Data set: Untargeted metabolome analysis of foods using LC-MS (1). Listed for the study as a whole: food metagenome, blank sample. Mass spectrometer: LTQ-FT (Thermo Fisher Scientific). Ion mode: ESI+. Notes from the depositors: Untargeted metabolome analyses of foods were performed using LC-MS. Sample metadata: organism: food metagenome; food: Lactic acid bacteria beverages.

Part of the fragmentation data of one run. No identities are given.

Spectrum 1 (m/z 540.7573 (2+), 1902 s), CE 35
peak_list = [(532.393,0.04),(531.771,0.47),(528.153,0.03),(523.428,0.04),(522.800,0.56),(513.973,0.05),(459.830,0.08),(450.850,0.08),(441.900,0.07),(432.895,1.00),(423.855,0.02),(417.882,0.75),(378.856,0.16)]

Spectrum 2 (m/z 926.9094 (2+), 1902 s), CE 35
peak_list = [(1851.111,0.42),(1101.886,0.35),(1079.760,0.29),(1055.359,0.40),(1002.657,1.00),(914.465,0.42),(905.282,0.49),(872.719,0.47),(871.496,0.31),(865.015,0.30),(842.170,0.32),(822.032,0.33),(781.424,0.33),(726.056,0.29)]

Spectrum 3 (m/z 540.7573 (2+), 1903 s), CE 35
peak_list = [(756.488,0.03),(531.962,0.73),(522.916,0.62),(514.056,0.02),(459.956,0.12),(450.935,0.09),(441.793,0.05),(433.961,0.04),(432.985,1.00),(424.105,0.02),(418.441,0.28),(417.796,0.43),(379.420,0.04),(378.774,0.17)]

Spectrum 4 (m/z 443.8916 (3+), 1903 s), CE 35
peak_list = [(599.701,0.05),(591.110,1.00),(582.157,0.78),(577.534,0.06),(576.829,0.06),(517.549,0.28),(509.018,0.09),(508.405,0.25),(483.317,0.08),(473.971,0.13),(388.391,0.12),(385.207,0.07),(379.173,0.06),(297.148,0.05)]

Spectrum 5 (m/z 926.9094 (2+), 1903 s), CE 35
peak_list = [(1561.538,0.51),(1399.650,0.59),(1399.000,0.16),(1270.382,0.35),(1108.404,0.66),(948.234,0.20),(905.463,1.00),(872.638,0.14),(788.417,0.12),(781.182,0.70),(772.195,0.14),(700.205,0.20),(635.676,0.28),(554.665,0.13)]

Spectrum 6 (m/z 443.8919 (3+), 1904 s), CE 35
peak_list = [(599.705,0.07),(591.098,1.00),(582.135,0.73),(577.125,0.09),(517.554,0.29),(508.540,0.32),(483.495,0.10),(474.019,0.12),(428.172,0.07),(394.467,0.06),(388.453,0.14),(385.194,0.06),(379.127,0.07),(297.155,0.05)]

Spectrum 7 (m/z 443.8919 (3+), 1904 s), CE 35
peak_list = [(599.678,0.07),(592.077,0.11),(591.082,1.00),(582.582,0.30),(581.949,0.48),(576.802,0.07),(517.535,0.26),(508.561,0.31),(483.334,0.09),(473.984,0.15),(388.528,0.12),(385.065,0.07),(379.137,0.08),(297.110,0.06)]

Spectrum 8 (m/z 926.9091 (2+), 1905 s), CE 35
peak_list = [(1818.785,1.00),(1399.442,0.46),(1242.095,0.36),(957.268,0.29),(913.404,0.63),(908.248,0.31),(905.494,0.22),(893.044,0.22),(892.194,0.38),(890.697,0.26),(870.590,0.27),(850.173,0.34),(636.011,0.22),(554.558,0.20)]

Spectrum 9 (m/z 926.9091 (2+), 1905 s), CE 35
peak_list = [(1561.454,0.27),(1399.533,0.94),(1270.516,0.38),(1108.396,0.60),(948.190,0.18),(905.436,1.00),(782.002,0.07),(781.231,0.64),(772.266,0.08),(700.293,0.27),(657.133,0.10),(635.720,0.25),(291.979,0.17),(274.108,0.08)]

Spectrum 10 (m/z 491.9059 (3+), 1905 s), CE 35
peak_list = [(663.133,1.00),(654.523,0.63),(653.900,0.51),(649.205,0.13),(645.140,0.18),(589.529,0.39),(580.558,0.63),(571.584,0.18),(546.033,0.20),(483.486,0.23),(480.281,0.13),(436.432,0.22),(433.211,0.23),(427.129,0.23)]

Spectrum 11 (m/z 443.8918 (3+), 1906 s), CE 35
peak_list = [(599.722,0.05),(591.105,1.00),(582.096,0.67),(577.119,0.10),(517.575,0.24),(508.592,0.31),(483.469,0.10),(474.054,0.17),(428.574,0.05),(417.357,0.05),(388.436,0.08),(385.196,0.04),(379.166,0.08),(297.214,0.05)]

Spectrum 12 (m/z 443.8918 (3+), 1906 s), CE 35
peak_list = [(591.613,0.63),(590.963,1.00),(583.041,0.10),(582.103,0.87),(577.540,0.08),(576.845,0.09),(517.518,0.34),(508.534,0.39),(474.012,0.25),(428.288,0.07),(394.374,0.08),(388.356,0.13),(385.111,0.09),(379.221,0.13)]

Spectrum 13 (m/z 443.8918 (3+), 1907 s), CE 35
peak_list = [(599.742,0.05),(591.945,0.09),(591.128,1.00),(582.645,0.31),(581.961,0.33),(576.776,0.07),(517.560,0.26),(508.561,0.21),(483.388,0.08),(474.005,0.14),(394.433,0.08),(388.413,0.11),(385.117,0.06),(379.135,0.06)]

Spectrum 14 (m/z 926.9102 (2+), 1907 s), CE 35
peak_list = [(1094.585,0.25),(1046.733,0.21),(997.534,0.23),(978.811,0.25),(972.363,0.19),(912.854,0.61),(905.402,1.00),(888.273,0.60),(877.326,0.40),(872.387,0.34),(867.159,0.25),(854.620,0.22),(819.180,0.43),(635.710,0.19)]

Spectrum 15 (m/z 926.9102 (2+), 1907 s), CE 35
peak_list = [(1561.491,0.48),(1399.591,0.95),(1398.955,0.17),(1270.460,0.36),(1108.338,0.65),(948.147,0.13),(905.475,1.00),(781.129,0.82),(772.384,0.11),(700.122,0.27),(657.240,0.14),(635.720,0.25),(292.105,0.12),(274.032,0.10)]

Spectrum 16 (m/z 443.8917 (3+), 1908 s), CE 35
peak_list = [(591.971,0.09),(591.108,1.00),(582.126,0.66),(576.802,0.08),(517.573,0.22),(508.612,0.27),(483.518,0.09),(473.983,0.15),(428.274,0.05),(417.527,0.05),(388.552,0.11),(385.130,0.07),(379.128,0.07),(365.334,0.05)]

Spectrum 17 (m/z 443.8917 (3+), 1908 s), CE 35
peak_list = [(592.153,0.15),(591.137,1.00),(583.114,0.12),(582.139,0.61),(577.208,0.08),(517.581,0.28),(508.602,0.26),(483.332,0.09),(474.108,0.15),(394.530,0.06),(388.439,0.14),(385.237,0.07),(379.260,0.09),(365.248,0.05)]

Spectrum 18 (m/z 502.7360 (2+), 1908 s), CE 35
peak_list = [(842.409,0.04),(824.484,0.04),(806.369,0.03),(770.371,0.03),(493.865,1.00),(484.768,0.47),(449.423,0.04),(421.803,0.32),(412.825,0.68),(403.873,0.07),(394.819,0.22),(379.875,0.26),(377.334,0.04),(368.238,0.07)]

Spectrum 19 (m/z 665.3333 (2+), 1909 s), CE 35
peak_list = [(965.607,0.16),(833.505,0.12),(732.403,0.19),(731.391,0.54),(656.653,0.26),(600.411,0.25),(599.481,1.00),(591.180,0.18),(582.172,0.43),(576.916,0.10),(517.419,0.11),(508.487,0.24),(474.092,0.34),(417.247,0.14)]

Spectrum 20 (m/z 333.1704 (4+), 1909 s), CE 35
peak_list = [(591.068,0.17),(582.029,0.02),(517.548,0.03),(508.591,0.04),(409.696,0.06),(408.736,1.00),(394.350,0.74),(388.455,0.28),(384.997,0.09),(379.331,0.03),(321.502,0.97)]

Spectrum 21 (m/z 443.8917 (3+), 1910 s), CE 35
peak_list = [(592.064,0.12),(591.124,1.00),(582.687,0.37),(581.886,0.35),(577.170,0.08),(517.581,0.21),(509.035,0.12),(508.402,0.14),(483.498,0.10),(474.033,0.16),(428.504,0.06),(388.357,0.06),(385.167,0.08),(379.084,0.06)]

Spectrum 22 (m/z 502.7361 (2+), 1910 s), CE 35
peak_list = [(842.544,0.05),(824.568,0.04),(770.414,0.04),(493.856,1.00),(485.418,0.04),(484.725,0.43),(449.266,0.06),(421.840,0.29),(412.852,0.59),(403.858,0.08),(394.797,0.26),(379.884,0.19),(377.184,0.07),(368.285,0.06)]

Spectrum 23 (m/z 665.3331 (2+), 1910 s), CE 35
peak_list = [(965.422,0.11),(833.507,0.10),(732.480,0.17),(731.402,0.62),(656.595,0.31),(647.993,0.11),(600.505,0.28),(599.465,1.00),(590.924,0.24),(582.172,0.46),(517.571,0.10),(508.486,0.25),(474.111,0.38),(417.349,0.13)]

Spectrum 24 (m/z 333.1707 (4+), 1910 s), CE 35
peak_list = [(599.459,0.04),(591.284,0.15),(582.309,0.04),(518.044,0.03),(508.831,0.06),(410.037,0.03),(408.893,1.00),(394.416,0.77),(388.534,0.24),(385.392,0.08),(379.106,0.02),(322.477,0.04),(321.486,0.69)]

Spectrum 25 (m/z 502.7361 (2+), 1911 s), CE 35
peak_list = [(842.436,0.02),(824.564,0.02),(770.351,0.02),(494.868,0.03),(493.930,1.00),(484.931,0.35),(444.522,0.03),(421.940,0.28),(412.963,0.41),(403.952,0.07),(394.933,0.18),(379.991,0.15),(377.167,0.04),(368.390,0.07)]

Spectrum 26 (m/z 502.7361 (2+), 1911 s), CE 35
peak_list = [(842.455,0.05),(824.537,0.05),(680.420,0.03),(493.800,1.00),(485.367,0.05),(484.760,0.41),(458.235,0.03),(421.849,0.44),(412.835,0.67),(403.770,0.07),(394.777,0.22),(379.883,0.23),(377.265,0.06),(368.258,0.06)]

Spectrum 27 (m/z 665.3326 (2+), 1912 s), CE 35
peak_list = [(965.672,0.20),(732.319,0.12),(731.471,0.37),(656.431,0.15),(647.469,0.15),(600.542,0.27),(599.449,1.00),(591.044,0.16),(582.163,0.41),(517.716,0.12),(508.352,0.16),(473.984,0.25),(417.619,0.19),(365.263,0.12)]

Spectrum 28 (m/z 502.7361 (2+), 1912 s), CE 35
peak_list = [(842.432,0.02),(493.899,1.00),(484.920,0.34),(458.233,0.03),(449.408,0.02),(421.911,0.36),(413.849,0.03),(412.979,0.48),(404.490,0.02),(403.714,0.04),(394.985,0.19),(379.971,0.15),(377.283,0.03),(368.304,0.06)]

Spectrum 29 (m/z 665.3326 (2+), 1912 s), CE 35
peak_list = [(965.546,0.17),(833.533,0.11),(732.445,0.23),(731.464,0.58),(656.731,0.33),(648.155,0.10),(600.469,0.34),(599.479,1.00),(591.126,0.25),(582.204,0.46),(517.363,0.09),(508.546,0.19),(474.116,0.45),(417.355,0.15)]

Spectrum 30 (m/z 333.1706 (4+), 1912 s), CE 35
peak_list = [(599.429,0.03),(591.588,0.04),(590.892,0.11),(517.437,0.06),(508.422,0.10),(409.595,0.03),(408.715,1.00),(394.318,0.98),(388.281,0.25),(385.152,0.06),(378.993,0.06),(322.999,0.03),(322.076,0.05),(321.279,0.86)]

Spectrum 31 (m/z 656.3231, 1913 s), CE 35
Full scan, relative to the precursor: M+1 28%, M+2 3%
peak_list = [(639.304,0.17),(638.387,0.07),(569.498,0.04),(524.299,1.00),(506.314,0.12),(496.412,0.06),(472.263,0.23),(455.430,0.03),(411.352,0.12),(393.258,0.03),(340.310,0.06),(227.095,0.03)]

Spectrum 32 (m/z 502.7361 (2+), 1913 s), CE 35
peak_list = [(842.494,0.03),(495.004,0.03),(493.948,1.00),(485.429,0.07),(484.774,0.26),(458.466,0.03),(444.214,0.03),(421.897,0.29),(412.950,0.37),(403.796,0.05),(394.928,0.14),(379.965,0.15),(377.387,0.04),(368.311,0.05)]

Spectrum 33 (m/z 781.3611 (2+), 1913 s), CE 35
peak_list = [(1108.210,0.66),(931.456,0.38),(905.378,0.58),(766.426,0.63),(763.438,0.92),(762.638,1.00),(753.817,0.40),(734.462,0.41),(731.526,0.57),(730.581,0.62),(718.196,0.39),(716.766,0.47),(707.225,0.39),(689.696,0.42)]

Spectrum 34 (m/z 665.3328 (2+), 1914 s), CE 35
peak_list = [(965.568,0.13),(833.611,0.13),(732.442,0.14),(731.413,0.68),(656.759,0.30),(600.448,0.31),(599.468,1.00),(591.626,0.11),(591.001,0.14),(582.114,0.34),(508.577,0.21),(474.067,0.38),(460.034,0.12),(417.429,0.13)]

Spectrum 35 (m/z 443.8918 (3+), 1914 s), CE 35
peak_list = [(592.626,0.06),(591.983,0.27),(591.352,1.00),(583.066,0.22),(582.349,0.58),(577.429,0.11),(517.881,0.32),(509.566,0.07),(508.780,0.26),(483.691,0.10),(474.146,0.16),(394.761,0.07),(388.578,0.15),(379.311,0.08)]

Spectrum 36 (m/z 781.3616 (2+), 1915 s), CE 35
peak_list = [(1270.452,0.89),(1108.486,0.80),(913.072,0.73),(905.404,0.98),(769.753,0.83),(767.711,1.00),(762.912,0.55),(758.099,0.70),(755.723,0.59),(744.980,0.68),(731.372,0.51),(727.613,0.70),(722.511,0.64),(679.975,0.47)]

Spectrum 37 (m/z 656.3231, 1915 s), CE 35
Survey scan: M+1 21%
peak_list = [(639.390,0.16),(638.681,0.10),(637.871,0.02),(569.453,0.04),(524.345,1.00),(506.284,0.13),(496.282,0.06),(472.281,0.21),(455.319,0.04),(411.263,0.13),(393.255,0.02),(340.256,0.04),(227.189,0.02)]

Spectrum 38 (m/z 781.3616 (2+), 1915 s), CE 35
peak_list = [(1270.391,0.63),(1108.411,0.60),(905.465,1.00),(788.349,0.08),(767.762,0.08),(766.563,0.08),(740.369,0.08),(723.321,0.08),(722.671,0.13),(719.715,0.08),(700.156,0.33),(657.261,0.18),(635.693,0.10),(554.719,0.12)]

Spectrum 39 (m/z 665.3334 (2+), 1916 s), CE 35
peak_list = [(965.501,0.12),(732.438,0.18),(731.429,0.52),(657.214,0.16),(656.419,0.21),(647.830,0.11),(600.474,0.35),(599.476,1.00),(591.069,0.21),(583.283,0.11),(582.253,0.37),(508.565,0.15),(473.950,0.43),(417.427,0.18)]

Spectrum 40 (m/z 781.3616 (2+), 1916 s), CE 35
peak_list = [(1271.416,0.98),(1270.379,0.35),(1109.528,0.50),(1108.394,0.52),(906.580,0.94),(905.403,1.00),(820.754,0.14),(768.147,0.31),(741.959,0.13),(739.729,0.19),(723.198,0.26),(700.526,0.99),(657.174,0.23),(636.084,0.14)]

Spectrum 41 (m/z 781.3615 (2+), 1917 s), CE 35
peak_list = [(985.321,0.63),(905.447,1.00),(885.626,0.44),(771.801,0.40),(769.520,0.78),(766.983,0.42),(766.141,0.74),(745.086,0.35),(737.470,0.63),(731.315,0.56),(726.881,0.41),(722.665,0.52),(716.255,0.34),(699.366,0.55)]

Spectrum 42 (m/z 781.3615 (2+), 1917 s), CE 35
peak_list = [(1270.502,0.67),(1269.882,0.07),(1108.528,0.43),(1067.480,0.08),(905.468,1.00),(764.155,0.06),(722.726,0.35),(719.689,0.06),(718.170,0.11),(700.332,0.46),(657.168,0.22),(635.683,0.14),(495.202,0.13),(292.104,0.06)]

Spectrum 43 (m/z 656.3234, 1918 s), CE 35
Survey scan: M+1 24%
peak_list = [(639.406,0.20),(638.272,0.06),(569.439,0.04),(524.303,1.00),(506.382,0.13),(496.433,0.07),(472.299,0.23),(455.381,0.02),(411.224,0.12),(393.241,0.03),(340.231,0.06)]

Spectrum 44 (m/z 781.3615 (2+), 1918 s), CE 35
peak_list = [(1271.571,0.91),(1270.400,0.28),(1109.398,0.59),(1108.458,0.34),(975.512,0.13),(906.558,0.81),(905.447,0.61),(770.601,0.16),(768.137,0.18),(763.833,0.22),(727.393,0.14),(719.596,0.15),(700.559,1.00),(292.121,0.17)]

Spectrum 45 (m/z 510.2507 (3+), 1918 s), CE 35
peak_list = [(682.644,0.63),(674.506,0.05),(673.623,1.00),(632.941,0.08),(621.914,0.04),(558.084,0.03),(542.309,0.11),(533.964,0.03),(498.668,0.19),(485.444,0.31),(449.510,0.06),(440.302,0.03),(380.404,0.09),(166.040,0.04)]

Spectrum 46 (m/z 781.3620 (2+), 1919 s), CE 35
peak_list = [(1270.447,0.75),(1108.380,0.63),(905.592,1.00),(904.970,0.10),(768.274,0.10),(727.263,0.11),(722.604,0.20),(700.348,0.40),(657.247,0.19),(635.610,0.14),(554.685,0.06),(495.115,0.08),(292.074,0.06),(274.188,0.08)]

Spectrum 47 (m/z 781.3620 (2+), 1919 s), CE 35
peak_list = [(1271.321,0.48),(1270.291,0.31),(1109.469,0.44),(1108.509,0.56),(1067.262,0.14),(906.391,0.93),(905.399,1.00),(767.185,0.21),(723.096,0.26),(700.732,0.73),(700.122,0.14),(657.105,0.21),(636.202,0.14),(495.384,0.18)]

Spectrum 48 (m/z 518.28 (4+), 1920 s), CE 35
peak_list = [(1993.602,0.08),(1955.881,0.05),(877.362,0.09),(868.358,0.06),(646.762,1.00),(640.774,0.47),(634.760,0.13),(628.784,0.08),(609.202,0.10),(585.387,0.13),(579.421,0.10),(509.555,0.07),(508.700,0.24),(505.088,0.07)]

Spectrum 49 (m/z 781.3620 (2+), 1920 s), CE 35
peak_list = [(1272.371,0.62),(1110.459,0.83),(1109.705,0.51),(1108.585,0.31),(907.372,1.00),(906.346,0.56),(905.461,0.49),(868.976,0.29),(811.841,0.30),(770.522,0.25),(769.080,0.32),(730.706,0.28),(710.983,0.24),(701.358,0.64)]

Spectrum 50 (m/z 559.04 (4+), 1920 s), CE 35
peak_list = [(1969.406,0.08),(700.865,1.00),(694.923,0.58),(690.966,0.15),(688.901,0.14),(684.976,0.05),(663.260,0.12),(661.090,0.05),(657.226,0.07),(646.944,0.05),(639.545,0.07),(633.508,0.08),(628.921,0.09),(518.341,0.07)]

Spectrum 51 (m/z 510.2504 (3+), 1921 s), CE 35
peak_list = [(682.985,0.15),(682.374,0.44),(673.618,1.00),(622.035,0.04),(612.756,0.04),(542.374,0.15),(499.174,0.04),(498.471,0.20),(485.387,0.31),(483.109,0.05),(449.423,0.05),(440.108,0.05),(380.368,0.09),(166.082,0.03)]

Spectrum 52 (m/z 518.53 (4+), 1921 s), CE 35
peak_list = [(1986.086,0.09),(1975.374,0.07),(1963.263,0.31),(1962.385,0.10),(1932.470,0.09),(1909.189,0.09),(877.559,0.07),(646.885,1.00),(640.895,0.42),(634.772,0.13),(609.128,0.11),(585.589,0.08),(579.561,0.13),(509.078,0.09)]

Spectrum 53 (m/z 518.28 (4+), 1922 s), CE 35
peak_list = [(1998.495,0.05),(1911.552,0.05),(877.486,0.10),(646.761,1.00),(640.826,0.47),(634.733,0.06),(623.359,0.05),(609.189,0.08),(603.070,0.06),(585.362,0.13),(579.402,0.09),(509.590,0.09),(508.776,0.14),(505.204,0.05)]

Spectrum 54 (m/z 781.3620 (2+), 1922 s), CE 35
peak_list = [(1272.567,0.57),(1271.334,0.67),(1110.485,0.83),(1109.692,0.42),(1108.751,0.53),(907.423,0.62),(906.486,1.00),(905.435,0.90),(829.969,0.33),(732.795,0.36),(723.702,0.35),(701.090,0.55),(658.647,0.34),(636.904,0.34)]

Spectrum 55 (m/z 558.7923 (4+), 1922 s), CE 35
peak_list = [(1886.894,0.08),(958.724,0.08),(700.874,1.00),(694.848,0.61),(690.813,0.15),(689.030,0.19),(683.455,0.07),(672.845,0.07),(663.168,0.13),(656.901,0.07),(639.633,0.08),(633.589,0.09),(628.958,0.08),(518.470,0.10)]

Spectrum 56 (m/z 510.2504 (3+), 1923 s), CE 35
peak_list = [(752.407,0.03),(682.567,0.43),(673.552,1.00),(632.851,0.03),(611.011,0.04),(558.068,0.03),(542.267,0.13),(498.420,0.18),(485.369,0.41),(483.233,0.06),(440.905,0.03),(440.062,0.03),(380.329,0.06),(166.113,0.03)]

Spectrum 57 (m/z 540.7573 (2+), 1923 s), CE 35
peak_list = [(663.699,0.03),(531.808,0.72),(528.368,0.05),(522.829,0.59),(514.009,0.04),(459.791,0.05),(450.881,0.09),(441.929,0.12),(432.930,1.00),(418.464,0.09),(417.825,0.76),(385.441,0.03),(384.779,0.12),(378.751,0.13)]

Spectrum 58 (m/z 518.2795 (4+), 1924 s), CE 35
peak_list = [(1986.463,0.08),(1969.744,0.10),(877.695,0.15),(868.714,0.09),(646.916,1.00),(640.935,0.56),(634.654,0.06),(629.102,0.09),(609.330,0.10),(585.521,0.18),(579.453,0.12),(509.222,0.14),(504.940,0.06),(491.085,0.07)]

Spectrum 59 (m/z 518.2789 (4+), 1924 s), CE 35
peak_list = [(1998.466,0.14),(1982.479,0.08),(877.401,0.11),(868.523,0.08),(646.797,1.00),(640.932,0.44),(634.522,0.10),(609.206,0.15),(603.034,0.09),(585.501,0.21),(579.485,0.18),(508.794,0.13),(505.173,0.09),(491.265,0.09)]

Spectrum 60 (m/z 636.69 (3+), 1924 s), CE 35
peak_list = [(888.762,0.78),(863.108,0.35),(862.438,0.31),(832.273,0.16),(797.196,0.15),(796.527,0.47),(745.028,0.36),(733.442,0.14),(732.768,0.18),(624.304,0.14),(623.119,0.11),(575.550,1.00),(569.792,0.34),(531.500,0.47)]
